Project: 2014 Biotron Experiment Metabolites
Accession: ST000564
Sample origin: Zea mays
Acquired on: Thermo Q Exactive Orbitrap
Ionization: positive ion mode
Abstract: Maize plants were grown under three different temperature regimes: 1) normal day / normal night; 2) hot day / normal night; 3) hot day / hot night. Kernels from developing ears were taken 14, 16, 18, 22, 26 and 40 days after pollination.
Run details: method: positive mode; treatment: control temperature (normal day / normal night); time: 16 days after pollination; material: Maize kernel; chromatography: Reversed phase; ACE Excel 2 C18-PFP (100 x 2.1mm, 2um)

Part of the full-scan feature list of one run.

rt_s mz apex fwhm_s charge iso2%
543 166.003 6.2e4 11 - -
544 84.065 4.1e5 8 - -
544 179.064 6.5e4 15 - -
544 285.131 7.3e4 11 - -
545 70.013 5.2e5 15 - -
545 206.115 4.2e5 5 - -
545 184.133 2.4e5 5 1 -
545 111.117 6.7e4 11 - -
545 309.227 5.1e4 4 - -
545 101.927 5.0e4 8 - -
545 152.570 4.9e4 3 - -
546 103.032 5.1e5 248 - -
546 72.082 3.6e5 6 - -
546 331.209 1.5e5 8 1 -
546 79.019 1.3e5 6 - -
546 129.128 2.5e5 10 - -
546 154.013 2.2e5 190 - -
546 153.055 7.3e4 11 - -
546 213.983 4.9e4 26 - -
547 168.017 3.9e5 244 - -
547 165.042 2.1e5 193 - -
547 220.934 1.9e5 218 - -
547 135.081 6.8e4 4 - -
547 189.565 5.1e4 4 - -
548 321.131 3.8e5 5 1 -
548 210.079 1.7e5 5 - -
548 299.149 1.6e5 5 - -
548 186.019 8.9e4 185 - -
548 165.076 8.6e4 4 - -
549 229.142 9.7e4 7 - -
549 345.227 5.1e4 6 - -
550 221.610 8.3e4 8 2 -
551 79.019 1.3e5 49 - -
551 146.499 1.3e5 78 - -
552 82.020 1.2e5 12 - -
552 83.063 9.4e4 18 - -
552 112.038 7.4e4 28 - -
552 139.112 5.2e4 8 - -
553 111.537 5.0e5 265 - -
553 145.123 1.1e5 13 - -
553 91.505 1.0e5 54 - -
553 397.183 5.2e4 4 - -
553 392.228 4.8e4 4 - -
554 227.591 2.7e5 5 2 -
554 83.517 1.9e5 5 - -
554 195.138 1.2e5 5 - -
554 122.583 6.8e4 35 - -
554 110.051 6.6e4 35 - -
554 248.104 6.3e4 4 - -
554 109.996 5.9e4 13 - -
554 245.046 5.9e4 35 - -
554 82.538 3.2e5 8 - -
554 88.510 1.2e5 19 - -
554 153.578 5.9e4 15 - -
554 251.173 4.9e4 4 - -
555 195.994 3.3e5 277 - -
555 90.507 2.3e5 16 - -
555 82.519 7.6e4 9 - -
555 196.017 6.7e4 147 - -
555 312.943 4.8e4 45 - -
556 90.977 5.2e5 98 - -
556 329.158 5.5e4 8 - -
556 474.604 5.1e4 10 - -
557 207.066 2.8e5 6 - -
557 193.555 1.7e5 5 - -
557 263.126 9.2e4 6 - -
557 125.534 6.4e4 8 - -
558 177.128 1.2e5 5 - -
558 120.045 9.1e4 142 - -
558 264.157 6.1e4 19 - -
558 195.066 5.9e4 4 - -
558 140.022 5.6e4 90 - -
558 109.992 5.3e4 5 - -
558 159.117 5.0e4 4 - -
558 81.519 6.3e5 28 - -
558 70.013 4.8e5 6 - -
558 106.030 2.2e5 201 - -
558 174.999 1.4e5 123 - -
558 173.042 1.2e5 5 - -
558 224.012 1.0e5 244 - -
558 133.500 6.0e4 27 - -
559 82.023 6.5e5 29 - -
559 269.136 2.3e5 15 1 -
559 163.568 4.9e4 11 - -
560 199.131 1.6e5 6 - -
560 188.563 1.5e5 6 - -
560 127.112 1.1e5 17 - -
560 268.085 4.9e4 6 - -
561 175.573 3.2e5 5 - -
561 90.009 1.2e5 8 - -
561 109.990 7.5e4 47 - -
561 189.113 4.9e4 4 - -
561 279.157 9.3e4 32 - -
561 164.067 7.3e4 36 - -
562 90.977 5.1e5 6 - -
562 72.082 3.8e5 62 1 -
562 83.517 2.0e5 7 - -
562 88.510 1.0e5 27 - -
563 208.131 3.3e5 16 1 -
563 109.522 5.8e5 313 - -
563 185.024 4.1e5 246 - -
563 102.006 2.9e5 10 - -
563 141.091 8.2e4 49 - -
563 157.122 5.4e4 11 - -
563 207.502 4.8e4 23 - -
564 186.149 2.3e5 14 - -
565 83.517 1.7e5 3 - -
566 73.532 2.1e5 20 - -
566 110.053 4.9e4 6 - -
568 70.013 4.9e5 10 - -
568 102.007 3.4e5 43 - -
568 111.523 2.7e5 251 - -
568 171.006 1.9e5 228 - -
568 183.079 1.4e5 4 - -
568 112.520 1.2e5 125 - -
568 326.576 5.4e4 6 - -
568 81.502 5.0e4 32 - -
568 215.092 8.5e4 6 - -
568 208.060 7.4e4 39 - -
568 573.171 6.3e4 5 - -
568 91.543 5.2e4 12 - -
569 126.005 9.4e4 108 - -
569 161.060 5.6e4 4 - -
569 201.112 5.4e4 7 - -
570 83.517 1.8e5 5 - -
570 214.114 7.7e4 9 - -
570 133.530 5.7e4 5 - -
570 250.142 1.3e5 5 - -
570 266.173 6.4e4 6 - -
571 82.023 6.6e5 38 - -
571 102.029 5.3e5 86 - -
571 211.170 2.7e5 4 - -
571 90.507 2.5e5 10 - -
571 175.094 7.8e4 4 - -
571 132.542 5.2e4 8 - -
572 274.238 7.0e4 4 - -
572 236.185 5.8e4 8 - -
573 83.518 2.3e5 5 - -
573 73.532 2.0e5 6 - -
573 191.128 1.9e5 10 - -
573 191.041 6.3e4 8 - -
573 146.055 5.7e4 5 - -
573 102.061 3.5e5 94 - -
573 185.092 1.6e5 20 - -
573 101.061 1.3e5 14 - -
573 180.045 1.2e5 216 - -
573 169.009 7.0e4 124 - -
573 110.051 7.0e4 21 - -
573 131.107 5.7e4 8 - -
573 81.540 5.1e4 15 - -
574 95.048 5.3e4 17 - -
574 83.537 4.9e4 3 - -
575 389.251 1.1e5 8 1 -
575 216.160 1.9e5 5 - -
575 198.149 1.4e5 6 - -
575 202.180 1.0e5 5 - -
575 238.141 7.5e4 5 - -
575 168.010 5.0e4 79 - -
576 362.217 6.9e5 5 1 -
576 367.172 6.7e5 4 1 -
576 135.117 3.9e5 5 1 -
576 429.143 1.3e5 5 - -
576 139.076 1.1e5 3 - -
576 177.128 1.1e5 6 - -
576 389.156 9.7e4 5 - -
576 163.545 9.1e4 5 - -
576 224.162 8.0e4 5 - -
576 225.110 7.3e4 5 - -
576 275.075 6.6e4 4 - -
576 205.131 5.5e4 5 - -
576 235.096 4.8e4 6 - -
577 206.082 4.0e5 6 - -
577 228.064 2.6e5 5 - -
577 364.164 1.2e5 3 - -
577 125.060 8.7e4 4 - -
577 204.597 8.5e4 3 2 -
577 192.072 7.8e4 6 - -
577 184.058 7.4e4 4 - -
577 221.591 5.3e4 3 - -
577 345.190 4.8e4 3 - -
577 220.131 7.1e4 5 - -
577 218.212 4.9e4 3 - -
578 83.518 2.0e5 8 - -
579 73.532 2.2e5 11 - -
579 111.043 1.0e5 13 - -
579 167.107 4.9e4 5 - -
579 207.124 7.5e4 6 - -
579 128.055 7.3e4 6 - -
580 576.173 6.7e4 3 - -
581 82.020 1.3e5 6 - -
581 242.131 9.4e4 9 - -
582 99.015 1.7e5 22 - -
582 101.528 5.4e4 17 - -
582 222.146 5.0e4 4 - -
582 90.507 2.1e5 17 - -
582 151.023 1.4e5 158 - -
582 183.133 6.1e4 11 - -
583 132.102 6.2e4 55 - -
584 103.532 1.3e5 142 - -
586 83.518 2.0e5 7 - -
586 109.996 6.3e4 16 - -
586 265.189 1.0e5 4 - -
587 296.970 1.1e5 174 - -
587 243.207 7.4e4 5 - -
587 184.486 6.0e4 8 - -
587 200.991 5.3e4 12 - -
587 337.199 4.9e4 11 - -
588 220.131 4.9e5 6 1 -
588 198.150 2.3e5 5 1 -
588 115.016 4.9e4 11 - -
589 142.949 8.5e4 277 - -
589 95.546 5.2e4 13 - -
589 147.063 5.5e5 18 - -
589 147.564 9.8e4 13 - -
589 91.505 8.7e4 13 - -
590 73.533 1.9e5 6 - -
591 70.013 4.8e5 25 - -
591 411.082 1.2e5 5 - -
591 156.068 9.8e4 18 - -
591 167.576 3.5e5 18 2 -
591 110.051 6.4e4 15 - -
592 83.518 1.9e5 14 - -
592 109.990 6.8e4 43 - -
593 167.118 2.5e5 6 1 -
593 211.097 1.3e5 6 - -
593 146.060 6.5e4 15 - -
593 217.081 5.1e4 13 - -
593 207.502 4.9e4 9 - -
593 149.060 1.6e5 6 - -
593 252.091 1.0e5 14 - -
593 83.042 5.1e4 5 - -
594 166.052 1.1e5 6 - -
594 312.217 6.8e4 4 - -
595 89.009 8.4e4 9 - -
595 88.510 8.1e4 5 - -
595 433.147 8.0e4 4 - -
596 463.183 7.8e4 5 - -
596 265.142 7.6e4 5 - -
597 90.507 1.9e5 16 - -
597 215.128 6.2e4 5 - -
597 111.009 5.1e4 22 - -
598 88.510 1.1e5 32 - -
598 155.107 8.9e4 25 - -
598 125.096 6.2e4 10 - -
598 130.065 1.6e5 6 - -
598 162.068 9.8e4 5 - -
599 109.102 7.9e4 12 - -
599 170.125 5.5e4 4 - -
599 91.543 5.5e4 5 - -
600 82.020 1.4e5 24 - -
600 122.511 8.7e4 30 - -
600 171.138 5.5e4 5 - -
601 339.133 1.3e5 5 - -
601 207.065 5.1e4 6 - -
602 112.520 1.0e5 90 - -
602 125.534 5.0e4 7 - -
603 73.532 1.9e5 8 - -
603 447.293 7.4e4 7 - -
604 70.013 3.8e5 3 - -
604 342.265 5.2e4 4 - -
604 157.122 4.8e4 5 - -
605 152.017 1.1e5 9 - -
605 113.108 1.4e5 258 - -
605 463.184 8.0e4 4 - -
605 184.123 5.7e4 6 - -
606 95.045 4.5e5 51 - -
606 70.013 4.3e5 4 - -
606 99.014 1.3e5 6 - -
606 122.585 8.0e4 16 - -
606 126.542 6.0e4 37 - -
606 377.186 5.2e4 6 - -
607 200.165 4.4e5 14 1 -
607 90.507 2.1e5 23 - -
607 223.150 6.7e4 12 - -
607 226.012 5.4e4 20 - -
607 129.555 5.4e4 20 - -
608 102.063 2.9e5 6 - -
608 264.157 1.7e5 6 - -
608 102.007 3.3e5 19 - -
608 99.015 1.4e5 44 - -
608 119.026 1.2e5 147 - -
608 242.176 6.6e4 4 - -
609 222.146 5.0e5 15 - -
609 103.037 2.7e5 239 - -
609 104.533 2.3e5 162 - -
609 73.532 2.2e5 9 - -
609 83.518 2.0e5 11 - -
610 82.023 5.4e5 11 - -
610 230.176 3.0e5 4 - -
610 169.122 1.5e5 28 - -
610 212.165 1.5e5 4 - -
610 83.063 1.5e5 19 - -
610 252.157 9.7e4 5 - -
610 154.070 5.8e4 4 - -
610 151.112 1.5e5 26 - -
610 142.505 6.0e4 5 - -
611 119.086 5.5e4 12 - -
611 100.511 5.0e4 6 - -
611 106.992 5.0e4 13 - -
612 216.196 2.2e5 5 1 -
612 238.177 1.4e5 6 - -
612 90.977 5.8e5 52 - -
612 92.523 1.9e5 73 - -
612 84.059 8.9e4 68 - -
613 135.117 2.1e5 6 - -
613 177.128 8.9e4 4 - -
613 125.060 6.4e4 4 - -
613 133.102 6.3e4 14 - -
614 70.013 4.2e5 27 - -
614 191.104 6.0e4 18 - -
614 139.076 5.0e4 8 - -
615 72.082 3.0e5 24 - -
615 145.065 1.0e5 19 - -
616 315.113 7.3e4 6 - -
617 480.259 6.0e5 5 1 -
617 308.221 4.8e5 4 1 -
617 458.277 3.7e5 4 1 -
617 289.641 3.3e5 4 2 -
617 248.614 2.4e5 5 2 -
617 475.302 9.6e4 4 1 -
617 219.148 1.3e5 5 - -
617 197.165 8.8e4 3 - -
617 122.513 7.5e4 5 - -
617 83.041 4.9e4 20 - -
618 173.576 1.0e5 4 - -
618 90.009 1.0e5 11 - -
619 83.518 1.9e5 9 - -
619 73.532 1.7e5 4 - -
619 156.086 1.6e5 4 - -
619 153.063 1.3e5 6 - -
619 207.502 5.5e4 5 - -
619 191.165 5.9e5 5 1 -
619 82.023 5.0e5 6 - -
619 115.112 9.3e4 6 - -
619 115.016 5.4e4 8 - -
619 173.154 5.2e4 4 - -
620 101.061 6.0e4 7 - -
621 352.246 6.4e4 6 - -
622 229.050 8.1e4 21 - -
622 90.977 6.0e5 21 - -
622 124.544 5.1e5 235 - -
622 83.063 1.4e5 10 - -
622 122.583 9.7e4 74 - -
622 323.220 5.6e4 13 - -
622 236.162 5.4e4 6 - -
622 192.062 4.9e4 12 - -
623 111.043 8.5e4 7 - -
623 940.378 7.3e4 7 - -
623 101.075 4.8e4 5 - -
624 73.532 1.9e5 9 - -
624 167.575 4.9e4 4 - -
624 183.133 4.8e4 8 - -
625 495.178 2.3e5 6 1 -
625 287.578 1.6e5 5 - -
625 164.038 9.8e4 22 - -
625 308.092 6.7e4 4 - -
625 220.696 5.6e4 6 - -
626 82.023 5.1e5 19 - -
626 517.158 1.6e5 5 1 -
626 512.203 7.6e4 6 - -
626 122.510 8.0e4 9 - -
629 234.146 2.0e5 6 - -
629 212.165 1.3e5 6 - -
629 213.706 1.0e5 7 - -
629 505.336 6.2e4 6 - -
629 88.510 7.7e4 4 - -
629 175.148 6.1e4 7 - -
630 211.170 1.0e5 10 - -
630 175.094 9.0e4 7 - -
630 204.102 8.4e4 5 - -
631 251.162 1.9e5 9 1 -
631 288.922 1.3e5 249 - -
631 193.159 1.3e5 9 - -
631 90.009 1.0e5 27 - -
632 132.055 5.4e4 15 - -
632 131.553 4.1e5 214 - -
632 73.532 1.7e5 6 - -
632 89.080 6.2e4 72 - -
632 207.069 6.1e4 23 - -
632 352.247 5.8e4 12 - -
633 193.974 5.2e5 230 - -
633 111.519 1.8e5 252 - -
633 169.076 7.7e4 5 - -
633 173.079 4.9e4 15 - -
634 115.076 5.5e4 36 - -
634 189.589 5.2e4 4 - -
634 179.107 4.9e4 3 - -
635 226.050 8.2e4 50 - -
635 88.510 6.7e4 4 - -
635 242.634 6.2e4 4 - -
635 405.287 5.1e4 3 - -
636 229.143 6.7e4 6 - -
637 73.532 1.8e5 6 - -
637 83.518 1.6e5 6 - -
637 940.379 7.9e4 8 - -
637 138.496 6.3e4 27 - -
637 167.576 5.4e4 5 - -
638 154.070 9.4e4 8 - -
638 133.033 4.8e4 24 - -
638 205.615 2.7e5 6 2 -
